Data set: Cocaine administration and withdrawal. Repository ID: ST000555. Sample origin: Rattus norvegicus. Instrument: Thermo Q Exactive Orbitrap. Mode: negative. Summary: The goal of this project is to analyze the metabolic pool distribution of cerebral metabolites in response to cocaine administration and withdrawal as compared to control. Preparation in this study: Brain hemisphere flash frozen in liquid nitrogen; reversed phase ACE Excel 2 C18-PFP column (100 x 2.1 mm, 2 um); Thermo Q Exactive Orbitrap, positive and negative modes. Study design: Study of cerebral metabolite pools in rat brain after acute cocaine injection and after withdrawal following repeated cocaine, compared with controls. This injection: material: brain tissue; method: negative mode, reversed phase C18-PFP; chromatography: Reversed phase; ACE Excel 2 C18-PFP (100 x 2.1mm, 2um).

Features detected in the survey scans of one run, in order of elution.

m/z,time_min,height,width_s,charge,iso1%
284.3,5.05,8.7e3,4,-,-
643.4,5.05,8.0e3,5,-,-
637.2,5.05,7.3e3,6,-,-
940.9,5.05,6.6e3,5,-,-
525.3,5.05,5.7e3,8,-,-
647.2,5.05,5.5e3,6,-,-
797.3,5.05,5.3e3,7,-,-
471.3,5.05,5.2e3,12,-,-
293.3,5.06,4.6e4,3,1,30
230.2,5.06,1.6e4,2,-,-
145.0,5.06,1.6e4,10,-,-
945.8,5.06,9.7e3,3,-,-
886.3,5.06,9.2e3,3,-,-
459.4,5.06,9.1e3,6,-,-
273.8,5.06,8.7e3,1,-,-
662.6,5.06,7.4e3,4,-,-
953.3,5.06,6.3e3,2,-,-
605.3,5.06,6.3e3,8,-,-
577.3,5.06,5.2e3,9,-,-
316.1,5.07,4.5e4,2,-,-
396.1,5.07,1.3e4,2,-,-
266.4,5.07,1.2e4,3,-,-
424.4,5.07,8.4e3,4,-,-
560.4,5.07,8.3e3,2,-,-
444.3,5.07,8.2e3,1,-,-
655.2,5.07,7.8e3,6,-,-
458.5,5.07,7.5e3,2,-,-
672.3,5.07,6.9e3,7,-,-
573.2,5.07,6.1e3,8,-,-
442.4,5.07,5.9e3,3,-,-
530.4,5.07,5.6e3,8,-,-
783.4,5.07,5.6e3,7,-,-
664.7,5.07,5.3e3,4,-,-
956.8,5.07,5.3e3,3,-,-
85.0,5.07,5.1e3,6,-,-
194.1,5.07,3.7e4,2,-,-
657.3,5.07,2.2e4,2,-,-
205.2,5.07,1.4e4,2,-,-
397.2,5.07,9.1e3,5,-,-
881.2,5.07,8.2e3,2,-,-
834.3,5.07,8.1e3,5,-,-
502.4,5.07,8.1e3,4,-,-
418.3,5.07,7.8e3,8,-,-
477.2,5.07,7.6e3,6,-,-
787.3,5.07,5.6e3,7,-,-
569.3,5.07,5.2e3,9,-,-
669.5,5.07,5.2e3,5,-,-
696.4,5.07,5.1e3,9,-,-
436.3,5.07,5.1e3,4,-,-
413.2,5.08,3.6e4,2,-,-
185.1,5.08,2.9e4,3,1,18
361.1,5.08,1.8e4,2,-,-
385.3,5.08,1.7e4,2,1,37
497.2,5.08,1.5e4,2,-,-
887.6,5.08,1.0e4,5,-,-
149.2,5.08,8.9e3,2,-,-
370.3,5.08,7.9e3,4,-,-
261.2,5.08,7.4e3,6,-,-
466.5,5.08,7.3e3,3,-,-
633.3,5.08,7.2e3,3,-,-
481.3,5.08,6.9e3,12,-,-
634.4,5.08,5.9e3,3,-,-
694.2,5.08,5.8e3,6,-,-
462.4,5.08,5.4e3,2,-,-
505.4,5.08,5.4e3,5,-,-
583.1,5.08,5.2e3,6,-,-
517.2,5.09,1.7e4,2,-,-
998.7,5.09,9.0e3,6,-,-
419.3,5.09,6.9e3,9,-,-
375.3,5.09,6.8e3,6,-,-
323.2,5.09,6.2e3,3,-,-
704.4,5.09,6.1e3,6,-,-
420.3,5.09,6.0e3,9,-,-
524.5,5.09,5.9e3,5,-,-
836.4,5.09,5.7e3,3,-,-
303.2,5.09,5.0e3,4,-,-
209.2,5.09,2.6e4,2,-,-
479.3,5.09,1.7e4,5,-,-
356.7,5.09,1.6e4,3,-,-
334.4,5.09,1.1e4,6,-,-
306.3,5.09,7.3e3,6,-,-
895.5,5.09,6.6e3,2,-,-
326.4,5.09,5.6e3,2,-,-
850.5,5.09,5.5e3,5,-,-
909.1,5.09,5.2e3,4,-,-
552.3,5.09,5.1e3,2,-,-
265.3,5.10,2.3e4,3,-,-
245.2,5.10,1.5e4,2,-,-
228.9,5.10,1.5e4,19,-,-
382.3,5.10,1.1e4,3,-,-
412.2,5.10,9.9e3,3,-,-
206.9,5.10,7.9e3,2,-,-
809.9,5.10,7.8e3,5,-,-
798.3,5.10,7.7e3,2,-,-
367.2,5.11,1.3e4,4,-,-
325.3,5.11,1.3e4,3,-,-
612.5,5.11,7.2e3,5,-,-
886.8,5.11,7.0e3,3,-,-
618.5,5.11,6.3e3,3,-,-
745.4,5.11,6.0e3,4,-,-
